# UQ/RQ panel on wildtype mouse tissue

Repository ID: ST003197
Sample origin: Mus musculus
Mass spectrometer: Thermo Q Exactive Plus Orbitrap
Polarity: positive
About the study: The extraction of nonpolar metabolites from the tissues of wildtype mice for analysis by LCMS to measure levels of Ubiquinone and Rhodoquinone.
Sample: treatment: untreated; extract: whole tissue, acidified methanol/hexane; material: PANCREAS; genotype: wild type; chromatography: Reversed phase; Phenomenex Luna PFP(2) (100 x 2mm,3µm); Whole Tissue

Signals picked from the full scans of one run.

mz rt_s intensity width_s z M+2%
715.513 306 2.4e4 8 - -
725.538 306 2.4e4 6 1 -
679.472 306 2.0e4 5 - -
737.551 306 2.0e4 6 - -
724.536 306 1.9e4 4 - -
714.528 306 1.5e4 4 - -
913.735 307 3.4e4 11 - -
838.623 307 2.4e4 12 - -
836.738 307 2.1e4 5 - -
642.512 307 1.9e4 20 - -
870.716 307 1.9e4 12 - -
747.508 307 1.8e4 4 - -
871.735 307 1.8e4 8 - -
731.422 307 3.5e4 19 - -
756.543 307 1.5e4 12 - -
729.542 307 1.5e4 7 - -
916.670 308 2.3e4 4 - -
635.456 308 1.7e4 22 - -
912.732 309 3.9e4 12 - -
868.716 309 2.9e4 18 - -
815.672 309 2.6e4 11 - -
928.742 309 2.3e4 12 - -
668.648 309 2.0e4 6 - -
816.652 309 2.0e4 25 - -
907.681 309 4.3e4 6 1 -
919.725 309 4.1e4 23 1 -
687.389 309 3.9e4 30 - -
981.281 309 3.4e4 40 - -
775.444 309 3.3e4 40 1 -
921.753 309 2.8e4 7 - -
941.742 309 2.7e4 14 - -
983.278 309 2.1e4 30 - -
775.574 309 2.1e4 17 - -
951.666 309 2.1e4 32 - -
836.566 309 2.0e4 8 - -
882.680 309 2.0e4 10 - -
940.770 309 1.9e4 14 - -
639.352 309 1.4e4 14 - -
839.675 310 2.8e4 6 - -
891.687 310 2.6e4 10 - -
679.483 310 2.4e4 15 - -
881.667 310 1.7e4 15 - -
880.760 310 1.6e4 14 - -
940.762 310 1.4e4 17 - -
853.737 311 2.6e4 7 1 -
928.758 311 2.0e4 4 - -
702.535 311 1.7e4 32 - -
918.690 311 1.6e4 6 - -
888.775 311 4.2e4 10 - -
980.279 311 3.6e4 36 - -
982.277 311 3.4e4 41 - -
862.755 311 3.3e4 8 1 -
860.741 311 3.0e4 9 1 -
865.686 311 2.9e4 9 1 -
887.761 311 2.1e4 6 - -
750.520 311 2.0e4 27 - -
660.489 311 1.7e4 22 - -
746.502 311 1.7e4 14 - -
808.704 311 1.5e4 8 - -
864.768 311 1.5e4 10 - -
914.779 312 2.9e4 10 - -
834.728 312 2.2e4 8 1 -
889.765 312 2.2e4 9 - -
813.653 312 1.7e4 4 - -
840.683 312 2.2e4 10 - -
938.757 312 2.2e4 29 - -
790.631 312 1.9e4 14 - -
827.711 312 1.8e4 8 - -
663.638 313 3.3e4 7 1 -
898.746 313 1.7e4 7 - -
912.744 314 3.6e4 13 - -
906.791 314 2.7e4 8 - -
815.658 314 1.8e4 8 - -
937.735 314 3.4e4 18 - -
819.604 314 1.9e4 5 - -
942.763 315 1.6e4 6 - -
740.531 315 2.3e4 5 - -
943.749 315 1.9e4 10 - -
668.623 315 1.5e4 3 - -
658.614 316 2.4e4 4 1 22
944.738 316 2.1e4 7 1 -
660.496 317 1.4e4 6 - -
885.707 318 3.9e4 38 - -
643.367 318 3.6e4 60 - -
796.528 318 2.8e4 15 - -
907.654 318 2.7e4 8 - -
632.541 318 2.4e4 4 1 -
699.406 318 2.3e4 8 1 -
933.677 318 2.3e4 10 - -
753.512 318 2.2e4 12 - -
743.429 318 1.7e4 25 - -
881.657 318 1.6e4 4 - -
927.712 318 1.5e4 11 - -
621.442 319 3.6e4 54 - -
879.590 319 2.4e4 38 - -
859.686 319 2.0e4 9 - -
751.524 319 1.9e4 10 - -
819.473 319 1.6e4 17 - -
677.488 319 1.5e4 6 - -
666.696 319 3.0e4 14 1 -
